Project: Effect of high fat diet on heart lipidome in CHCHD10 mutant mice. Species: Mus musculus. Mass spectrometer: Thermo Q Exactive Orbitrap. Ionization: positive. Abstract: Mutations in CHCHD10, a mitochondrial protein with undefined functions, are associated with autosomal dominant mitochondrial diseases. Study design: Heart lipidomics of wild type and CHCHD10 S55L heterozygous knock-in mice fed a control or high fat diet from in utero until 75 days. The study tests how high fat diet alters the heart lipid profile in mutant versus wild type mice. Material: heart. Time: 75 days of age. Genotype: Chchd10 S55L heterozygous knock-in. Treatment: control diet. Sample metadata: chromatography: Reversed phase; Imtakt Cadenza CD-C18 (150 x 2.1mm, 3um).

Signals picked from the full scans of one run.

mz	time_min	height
528.3075	5.90	6.6e6
496.3388	5.96	4.2e7
426.3568	6.04	2.6e7
444.3673	6.10	8.8e6
522.3544	6.12	2.7e8
544.3364	6.12	2.2e7
560.3103	6.12	7.2e6
1017.6851	6.16	2.1e7
1039.6673	6.16	7.2e6
496.3388	6.18	1.2e9
991.6694	6.18	7.1e7
518.3206	6.20	6.4e7
1013.6513	6.20	2.2e7
534.2943	6.20	2.1e7
470.3829	6.24	1.1e7
1024.7289	6.28	1.1e7
529.3980	6.31	4.8e8
551.3798	6.31	3.5e7
528.3920	6.31	3.1e7
567.3537	6.31	1.3e7
1057.7884	6.31	1.0e7
1050.7447	6.31	1.0e7
544.3360	6.33	1.8e7
524.3607	6.33	1.2e7
548.3697	6.33	7.7e6
560.3098	6.33	6.6e6
454.2917	6.39	3.2e7
476.2737	6.41	6.1e6
487.3515	6.53	6.6e7
509.3335	6.53	1.1e7
480.3081	6.55	3.1e7
548.3700	6.55	8.7e6
480.3439	6.61	4.0e7
583.3231	6.63	1.3e7
601.3336	6.63	8.6e6
654.3305	6.70	6.5e7
637.3041	6.70	5.4e7
682.3619	6.70	2.7e7
738.4240	6.70	1.0e7
659.2854	6.70	7.5e6
675.2597	6.70	7.0e6
697.3600	6.70	6.1e6
482.3599	6.76	1.0e7
510.3548	6.78	2.0e7
438.2975	6.92	1.4e7
428.3732	7.02	1.1e7
464.3133	7.06	8.3e6
454.3887	7.08	1.1e7
298.3465	7.14	7.1e6
524.3710	7.20	1.7e7
284.3309	7.20	5.9e6
562.3257	7.49	2.3e7
524.3705	7.51	1.5e9
1047.7325	7.51	1.1e8
546.3519	7.51	7.7e7
1069.7145	7.51	3.7e7
563.3296	7.54	6.8e6
550.3855	7.58	2.3e7
314.3411	7.78	8.6e6
482.3235	7.82	9.9e7
504.3052	7.82	1.9e7
963.6390	7.82	1.1e7
652.4997	8.08	6.1e6
538.3867	8.31	1.6e7
885.3669	8.41	8.4e6
902.3937	8.41	6.7e6
552.4025	9.18	1.7e7
338.3409	12.49	1.1e8
675.6747	12.49	5.3e7
878.5677	13.08	1.0e7
778.5366	13.55	8.6e6
854.5671	13.69	3.5e7
804.5515	13.77	2.6e7
790.5573	14.03	6.2e6
795.5126	14.03	6.0e6
808.5102	14.13	6.1e6
701.5569	14.21	3.2e7
754.5357	14.21	1.3e7
868.5223	14.23	1.7e7
830.5668	14.25	1.1e9
852.5478	14.25	6.4e7
834.5249	14.25	6.0e6
869.5253	14.29	9.5e6
830.4852	14.29	8.0e6
876.5566	14.40	2.1e7
599.5017	14.40	2.0e7
859.5299	14.40	9.7e6
881.5120	14.42	1.2e7
780.5513	14.44	6.2e7
782.5615	14.52	1.2e7
902.5723	14.56	2.5e7
625.5173	14.56	1.9e7
907.5277	14.56	1.4e7
885.5460	14.56	9.9e6
804.5512	14.58	2.0e7
762.5048	14.60	1.8e7
730.5361	14.62	6.7e7
880.5825	14.62	7.3e6
792.5517	14.79	1.2e7
575.5020	14.81	6.7e6
856.5822	14.83	2.7e7
756.5517	14.87	1.9e8
778.5339	14.87	1.1e7
806.5672	14.91	9.2e8
828.5483	14.91	5.3e7
844.5226	14.91	1.2e7
601.5176	14.95	7.1e6
878.5719	14.97	7.6e6
832.5819	15.06	6.9e7
780.5520	15.08	8.3e7
788.5205	15.08	7.3e7
810.5005	15.10	1.6e7
802.5341	15.10	6.1e6
689.5576	15.16	2.0e7
738.5054	15.28	1.2e7
856.5825	15.32	1.2e7
804.5486	15.36	6.3e7
820.5224	15.36	1.5e7
814.5725	15.36	6.4e6
782.5677	15.37	1.7e9
570.5461	15.39	1.8e7
847.6015	15.39	1.1e7
782.6270	15.43	6.2e6
768.5529	15.47	1.3e7
575.5023	15.51	1.6e7
764.5426	15.53	1.2e7
769.4983	15.55	6.3e6
719.5683	15.57	1.0e7
531.4070	15.63	1.2e7
794.5668	15.70	7.7e6
714.5059	15.72	8.5e6
764.5208	15.76	3.2e7
786.5010	15.76	6.1e6
755.5551	15.78	2.6e7
858.5985	15.80	3.8e7
339.2886	15.84	7.6e6
854.5645	15.88	1.8e7
744.5523	15.90	2.9e7
830.5579	15.94	1.3e7
738.5044	15.94	6.4e6
844.5237	15.96	1.2e7
806.6465	15.99	2.2e7
806.6311	15.99	1.8e7
806.5680	16.03	3.4e9
828.5489	16.03	5.2e7
759.5867	16.07	1.7e7
742.5604	16.07	6.4e6
570.5463	16.09	3.4e7
770.5676	16.15	1.7e7
832.5824	16.17	5.0e8
651.5335	16.17	1.2e7
740.5208	16.19	4.7e7
928.5889	16.19	1.7e7
911.5606	16.19	6.2e6
854.5641	16.23	1.5e7
772.5260	16.26	3.4e7
706.5365	16.38	1.1e8
725.5551	16.38	4.3e7
703.5739	16.44	1.1e9
858.5983	16.44	3.0e7
858.5244	16.48	1.8e7
839.5508	16.50	1.3e7
836.5414	16.51	3.4e8
651.5337	16.53	7.2e6
732.5524	16.55	4.2e8
738.6454	16.55	2.4e8
737.6394	16.55	1.1e7
804.5494	16.57	2.4e7
577.5177	16.57	7.5e6
782.5680	16.63	4.1e9
782.6273	16.69	1.5e7
904.5888	16.72	4.3e8
627.5335	16.72	3.9e8
887.5624	16.72	2.0e8
729.5892	16.72	8.8e7
909.5441	16.72	1.2e7
808.5829	16.74	1.4e9
820.5827	16.74	1.2e7
930.6040	16.76	8.8e6
764.5211	16.80	7.9e8
623.5032	16.80	1.3e7
834.5982	16.82	7.3e7
786.5020	16.82	7.6e6
812.5163	16.86	6.5e6
790.5364	16.88	5.8e8
748.5260	16.90	9.3e6
649.5186	16.90	6.7e6
790.5722	16.95	4.2e8
780.5503	16.95	2.2e7
758.5682	16.97	5.8e9
603.5337	17.03	5.3e7
880.5896	17.03	4.5e7
863.5627	17.03	2.4e7
812.5418	17.05	6.4e7
766.5576	17.05	4.9e7
577.5180	17.07	9.5e7
749.5327	17.09	2.1e7
784.5832	17.11	3.3e9
820.5825	17.11	5.4e7
816.5874	17.11	4.8e7
